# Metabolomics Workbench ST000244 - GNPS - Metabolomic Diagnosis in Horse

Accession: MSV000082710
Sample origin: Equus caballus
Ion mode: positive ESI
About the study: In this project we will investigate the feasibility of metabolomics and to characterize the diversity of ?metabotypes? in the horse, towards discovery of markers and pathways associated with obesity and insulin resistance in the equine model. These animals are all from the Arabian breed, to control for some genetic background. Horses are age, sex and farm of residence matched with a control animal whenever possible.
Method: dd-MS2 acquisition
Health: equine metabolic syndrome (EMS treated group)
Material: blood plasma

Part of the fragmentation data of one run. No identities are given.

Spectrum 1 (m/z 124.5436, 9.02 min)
90.0200:999 81.0148:745 60.9584:631 99.0252:126 89.0217:111 58.9615:87 56.9655:83 80.0164:82 72.0096:59 84.0449:55

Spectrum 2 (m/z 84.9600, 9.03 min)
56.0505:999 56.9657:417 68.0253:156 67.0552:83

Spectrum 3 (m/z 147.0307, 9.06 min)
124.0150:999 123.9645:660 142.0254:262 64.9280:100 122.0194:70 97.0079:67 147.0310:62 92.0186:46

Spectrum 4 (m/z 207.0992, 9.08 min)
84.9603:999 102.9706:265 143.9968:214 120.9810:108 125.9863:92 162.0074:43 90.0555:27 91.0548:23

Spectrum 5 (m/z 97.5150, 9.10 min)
56.0503:999 56.9656:640 87.0044:52 67.9153:33

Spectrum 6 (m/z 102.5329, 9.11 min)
56.9658:999 88.0238:383 79.0186:218 61.0405:117 60.0453:27 97.0293:20

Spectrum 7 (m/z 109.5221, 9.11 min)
87.0048:999 96.0100:343 86.0071:54 72.9379:40 77.9994:35

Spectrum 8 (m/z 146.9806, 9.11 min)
124.0153:999 123.9648:602 142.0258:260 64.9282:166 122.0196:83 97.0082:66 92.0188:54 83.0135:43 146.9809:32

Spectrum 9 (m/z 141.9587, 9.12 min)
88.0239:999 79.0187:846 56.9657:201 97.0291:85 70.0133:80

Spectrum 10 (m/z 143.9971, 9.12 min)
88.0239:999 79.0187:894 56.9657:236 122.0197:175 121.9666:110 70.0134:86 97.0291:74 84.9605:43 90.0202:27 81.0151:26

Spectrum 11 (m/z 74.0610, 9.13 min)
74.0609:999 56.0504:482 57.0344:31 58.0299:13

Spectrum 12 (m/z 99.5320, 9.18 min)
57.0457:999 56.9657:45

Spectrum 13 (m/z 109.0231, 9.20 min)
87.0048:999 96.0101:324 86.0072:84 77.9995:32 72.9379:31 95.0124:20

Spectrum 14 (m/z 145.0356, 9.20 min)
122.0198:999 121.9668:654 90.0204:227 81.0151:133 62.9300:129 84.9605:98 97.0083:97 60.9587:41 145.0358:31 89.0220:31

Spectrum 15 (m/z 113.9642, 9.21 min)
71.0300:999 80.0352:475 62.0247:36 72.9380:34 100.0252:28

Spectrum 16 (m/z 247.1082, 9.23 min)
124.0873:999 188.0711:325 159.0918:132 160.0762:87 148.0881:71 91.0234:62 206.0812:58 175.9809:57 175.7869:54

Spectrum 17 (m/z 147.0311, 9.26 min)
124.0153:999 123.9648:706 142.0257:288 64.9282:142 97.0082:87 122.0200:81 147.0313:56 92.0187:21

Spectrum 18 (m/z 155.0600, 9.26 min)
131.9746:999 113.9642:923 72.9379:666 90.9484:467 108.9588:156 109.1018:123 69.0707:31 132.9760:28

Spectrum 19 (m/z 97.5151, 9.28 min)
56.0504:999 56.9657:672 87.0046:53 57.0457:42 57.0538:42

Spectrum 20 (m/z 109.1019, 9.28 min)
87.0047:999 96.0100:307 86.0071:65 72.9378:35 77.9992:29 95.0123:26 105.0151:23

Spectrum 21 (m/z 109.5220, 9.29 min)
87.0047:999 96.0099:329 86.0070:46 72.9380:38 77.9993:32

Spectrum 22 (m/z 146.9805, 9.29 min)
124.0153:999 123.9648:619 142.0258:264 64.9282:113 122.0197:81 97.0084:57 92.0189:48 83.0135:40 146.9805:36

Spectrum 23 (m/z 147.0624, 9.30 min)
124.0153:999 123.9647:619 142.0257:241 64.9282:161 97.0083:78 92.0188:56 122.0195:51 83.0135:38

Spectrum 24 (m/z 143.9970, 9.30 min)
88.0237:999 79.0185:916 56.9656:243 122.0195:159 121.9664:124 97.0289:83 70.0132:82 84.9603:35 90.0202:30 62.9299:27

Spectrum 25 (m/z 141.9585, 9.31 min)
88.0237:999 79.0185:820 56.9656:207 97.0289:81 70.0132:79

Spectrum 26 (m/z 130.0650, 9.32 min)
87.0044:999 96.0096:195 113.9638:144 77.9991:53 86.0068:47 130.0651:27

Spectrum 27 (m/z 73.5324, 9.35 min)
56.0503:999 57.0342:86

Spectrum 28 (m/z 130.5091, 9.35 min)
87.0045:999 96.0097:206 97.0099:158 113.9638:140 88.0046:115 77.9992:54 88.0235:31 86.0069:27

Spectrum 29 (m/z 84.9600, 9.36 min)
56.0503:999 68.0251:236 56.9656:137 69.0341:129

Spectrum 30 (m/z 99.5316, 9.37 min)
57.0455:999 58.0295:45 94.9994:44 57.9984:40

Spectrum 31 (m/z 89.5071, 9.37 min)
72.0816:999 56.9657:907 72.0452:196

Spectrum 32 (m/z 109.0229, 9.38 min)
87.0047:999 96.0099:310 86.0070:83 72.9378:39 77.9992:34 95.0121:20

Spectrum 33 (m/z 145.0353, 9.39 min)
122.0195:999 121.9665:719 90.0202:259 81.0151:166 62.9299:160 97.0082:83 84.9603:82 60.9586:42 89.0218:42 145.0353:35

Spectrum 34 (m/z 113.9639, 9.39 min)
71.0299:999 80.0351:440 100.0247:33 62.0246:29 72.9379:26

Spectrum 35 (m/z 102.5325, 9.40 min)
56.9654:999 88.0234:388 79.0182:291 61.0402:142 59.0609:36 97.0287:34 70.0130:25

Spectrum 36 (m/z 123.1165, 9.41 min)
88.0238:999 79.0186:707 56.9657:548 97.0290:90 70.0132:63

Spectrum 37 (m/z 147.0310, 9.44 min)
124.0152:999 123.9647:814 142.0257:296 64.9282:162 122.0198:72 97.0081:55 147.0313:53 92.0187:53 102.9899:22 105.9541:22

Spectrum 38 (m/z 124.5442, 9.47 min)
90.0204:999 81.0152:639 60.9587:477 99.0256:114 89.0221:101 80.0168:87 58.9619:69 72.0097:60 56.9658:56 88.0241:41

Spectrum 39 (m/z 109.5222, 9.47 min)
87.0049:999 96.0101:324 86.0073:43 72.9381:38 77.9994:31 90.9485:24

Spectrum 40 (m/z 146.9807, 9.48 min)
124.0155:999 123.9649:726 142.0259:249 64.9283:157 122.0197:59 97.0083:57 92.0188:47 83.0136:39 146.9809:37

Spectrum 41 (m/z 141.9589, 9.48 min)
88.0240:999 79.0188:597 56.9658:170 97.0292:120 70.0134:49

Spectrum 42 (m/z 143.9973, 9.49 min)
88.0240:999 79.0188:901 56.9658:234 122.0198:128 121.9667:113 70.0134:84 97.0292:79 84.9605:35 90.0204:26 62.9300:22

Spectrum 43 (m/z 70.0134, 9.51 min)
58.9173:999 62.1127:827 51.9650:792 52.8597:765

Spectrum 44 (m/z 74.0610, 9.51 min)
74.0609:999 56.0504:442 57.0345:30 58.0296:10

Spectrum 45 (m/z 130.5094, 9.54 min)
87.0048:999 96.0100:185 97.0102:159 113.9642:142 88.0049:117 77.9994:52 88.0238:31 86.0071:30 115.9645:21

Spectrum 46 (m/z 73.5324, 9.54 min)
56.0504:999 57.0343:80

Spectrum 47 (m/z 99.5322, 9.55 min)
57.0458:999 94.1330:36

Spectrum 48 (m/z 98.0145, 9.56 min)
57.0458:999 56.0505:450 56.9658:355

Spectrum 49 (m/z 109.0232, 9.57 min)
87.0049:999 96.0102:304 86.0073:88 77.9994:47 72.9380:46 95.0125:24 90.9486:22

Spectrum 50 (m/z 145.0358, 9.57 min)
122.0200:999 121.9669:839 90.0205:272 81.0153:207 62.9301:183 97.0086:100 84.9606:69 60.9587:50 145.0360:42 99.0256:34

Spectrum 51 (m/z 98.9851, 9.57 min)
98.9850:999 57.0458:653 56.9658:124 71.0499:28

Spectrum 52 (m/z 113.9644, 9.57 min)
71.0301:999 80.0353:517 62.0248:43 100.0250:33 72.9379:22

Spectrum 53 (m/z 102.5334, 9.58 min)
56.9658:999 88.0241:460 79.0188:241 61.0407:214 60.0454:29 59.0614:29 77.0176:21 70.0137:20 97.0294:20

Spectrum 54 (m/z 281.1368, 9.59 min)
193.0843:999 123.0422:123 281.1361:103 133.0650:63 234.9605:61

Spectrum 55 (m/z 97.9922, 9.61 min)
57.0458:999 56.0505:497 56.9658:335

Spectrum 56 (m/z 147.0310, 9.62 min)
124.0153:999 123.9647:936 142.0256:285 64.9281:190 147.0312:88 122.0196:78 97.0083:77 83.0137:48 92.0189:46 102.9900:21

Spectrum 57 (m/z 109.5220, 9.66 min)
87.0046:999 96.0099:310 86.0071:47 72.9378:39 77.9992:38

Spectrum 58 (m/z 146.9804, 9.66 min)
124.0151:999 123.9646:915 142.0256:282 64.9280:194 92.0187:83 122.0195:70 97.0080:65 146.9804:43

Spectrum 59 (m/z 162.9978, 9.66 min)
139.9821:999 100.0247:798 118.0353:739 140.0296:495 119.0715:484 116.9667:468 131.0492:344 122.0604:126 84.9604:125 135.0997:123

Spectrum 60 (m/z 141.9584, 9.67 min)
88.0237:999 79.0185:830 56.9656:206 97.0289:93 70.0132:75

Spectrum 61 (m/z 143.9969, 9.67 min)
88.0237:999 79.0185:858 56.9656:220 121.9664:118 122.0194:105 70.0132:88 97.0289:74 84.9603:26 90.0201:24 62.9299:24

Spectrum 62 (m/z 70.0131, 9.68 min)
61.3062:999

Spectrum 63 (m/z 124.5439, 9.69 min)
90.0202:999 81.0149:707 60.9585:544 89.0219:113 99.0252:107 56.9655:81 58.9616:78 80.0165:68 84.0450:55 88.0236:45

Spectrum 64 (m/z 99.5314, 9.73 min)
57.0454:999 56.9653:38 58.0294:37

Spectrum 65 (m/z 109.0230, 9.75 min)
87.0047:999 96.0099:333 86.0071:86 77.9993:41 72.9380:31

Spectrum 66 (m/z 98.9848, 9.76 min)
98.9848:999 57.0456:739 56.9656:58 58.0298:32 71.0376:24 71.0417:20

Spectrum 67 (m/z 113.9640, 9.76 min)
71.0296:999 80.0347:514 62.0243:33 89.0398:25 100.0245:23 72.9374:22

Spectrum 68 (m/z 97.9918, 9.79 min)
57.0456:999 56.0504:579 56.9657:345 58.0294:32

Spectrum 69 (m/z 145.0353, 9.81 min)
121.9664:999 122.0195:949 90.0202:288 81.0150:216 62.9299:209 118.0656:107 97.0082:79 84.9603:77 60.9586:48 85.0402:48

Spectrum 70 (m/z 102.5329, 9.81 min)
56.9656:999 88.0237:425 61.0404:220 79.0185:193 60.0451:40 74.1048:22 59.0613:21

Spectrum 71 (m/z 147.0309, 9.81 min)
124.0152:999 123.9646:991 142.0255:240 64.9281:190 118.0654:159 92.0186:90 122.0195:62 147.0307:50 97.0081:47 56.9655:40

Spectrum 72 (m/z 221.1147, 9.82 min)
221.1147:999 90.9769:541 105.0339:271 111.9691:252 157.9739:151 129.9791:108 175.0282:91 181.1226:86 174.9842:66 56.9654:62

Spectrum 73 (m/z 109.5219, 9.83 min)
87.0046:999 96.0098:311 86.0070:43 72.9378:37 77.9992:28

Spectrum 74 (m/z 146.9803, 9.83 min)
123.9646:999 124.0151:967 142.0255:294 64.9280:215 118.0655:127 92.0189:63 146.9806:61 122.0199:48 104.9085:42 83.0136:28

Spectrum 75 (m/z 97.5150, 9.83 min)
56.0504:999 56.9656:427 57.0455:114

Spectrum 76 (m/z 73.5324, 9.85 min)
56.0503:999 57.0343:62

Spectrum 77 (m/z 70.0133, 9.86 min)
67.9521:999 63.9868:986 55.5140:940

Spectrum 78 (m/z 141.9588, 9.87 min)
88.0239:999 79.0187:816 56.9658:207 97.0292:94 70.0134:80

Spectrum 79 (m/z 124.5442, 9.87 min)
90.0204:999 81.0152:635 60.9587:487 99.0257:124 89.0220:115 80.0168:81 58.9619:71 56.9658:66 84.0454:61 72.0098:55

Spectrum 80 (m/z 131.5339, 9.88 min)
87.0048:999 97.0103:451 88.0050:299 96.0101:220 113.9643:148 98.0079:139 89.0027:95 88.0238:75 115.9646:55 106.0154:50

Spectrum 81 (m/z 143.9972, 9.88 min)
88.0239:999 79.0187:913 56.9658:237 121.9667:124 122.0198:96 70.0134:87 97.0291:82 90.0203:28 81.0151:24 62.9300:22

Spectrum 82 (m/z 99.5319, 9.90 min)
57.0456:999 86.5238:33 50.4810:33 67.5764:29 59.6792:28

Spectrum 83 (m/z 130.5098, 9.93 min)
87.0050:999 96.0103:190 97.0105:157 113.9645:138 88.0051:119 77.9996:49 86.0074:30 88.0240:26 115.9649:22

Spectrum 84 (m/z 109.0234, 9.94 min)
87.0047:999 96.0099:275 86.0070:75 77.9993:41 72.9378:41

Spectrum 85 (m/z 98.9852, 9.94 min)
98.9847:999 57.0456:896 56.9657:48 58.0296:35

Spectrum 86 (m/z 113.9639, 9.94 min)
71.0299:999 80.0351:468 62.0246:40 100.0248:29

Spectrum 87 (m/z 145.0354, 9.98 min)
121.9664:999 122.0195:869 90.0202:342 81.0150:227 62.9299:214 97.0083:67 60.9585:66 84.9604:62 85.0405:49 80.0165:44

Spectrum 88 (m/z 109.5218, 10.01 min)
87.0046:999 96.0098:292 86.0069:58 72.9377:37 77.9993:31

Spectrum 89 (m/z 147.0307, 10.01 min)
123.9645:999 124.0151:956 142.0254:262 64.9280:230 118.0653:72 122.0193:58 147.0311:32 83.0134:32 92.0185:30 105.9541:27

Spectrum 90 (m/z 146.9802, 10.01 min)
124.0151:999 123.9645:950 142.0256:243 64.9280:214 122.0198:68 97.0081:62 146.9804:55 92.0188:54 83.0136:28 105.9543:27

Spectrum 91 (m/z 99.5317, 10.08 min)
57.0458:999 58.0298:39 94.1075:29

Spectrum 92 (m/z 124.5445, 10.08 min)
90.0206:999 81.0153:719 60.9588:502 89.0222:127 99.0259:105 80.0169:94 72.0100:75 58.9620:72 84.0454:67 56.9659:47

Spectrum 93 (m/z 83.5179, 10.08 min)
56.0505:999 74.0973:175 67.7054:169 62.7864:136

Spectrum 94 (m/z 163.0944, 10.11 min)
119.0720:999 100.0250:462 118.0356:461 135.0998:336 163.0954:325 139.9826:301 116.9669:146 140.0303:143 120.0773:134 134.0936:61

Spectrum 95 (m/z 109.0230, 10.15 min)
87.0048:999 96.0100:296 86.0072:75 72.9379:31 77.9997:26 95.0123:24

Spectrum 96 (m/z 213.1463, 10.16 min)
213.1459:999 149.9406:560 88.9533:175 131.9301:133 84.9606:60 88.0763:55 167.9512:51 113.0602:45 79.1031:32

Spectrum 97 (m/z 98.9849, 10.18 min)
98.9848:999 57.0456:783 56.9658:42 92.0847:32 58.0295:28

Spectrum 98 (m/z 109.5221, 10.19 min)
87.0047:999 96.0099:332 86.0072:71 77.9994:43 72.9379:39

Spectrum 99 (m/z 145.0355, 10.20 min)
121.9666:999 122.0197:674 90.0203:302 62.9300:197 81.0151:178 97.0083:67 85.0403:54 60.9587:52 89.0218:42 88.0240:38

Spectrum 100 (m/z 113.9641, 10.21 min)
71.0300:999 80.0352:484 100.0249:29 62.0246:29 74.0610:26 91.0017:25 89.0404:21
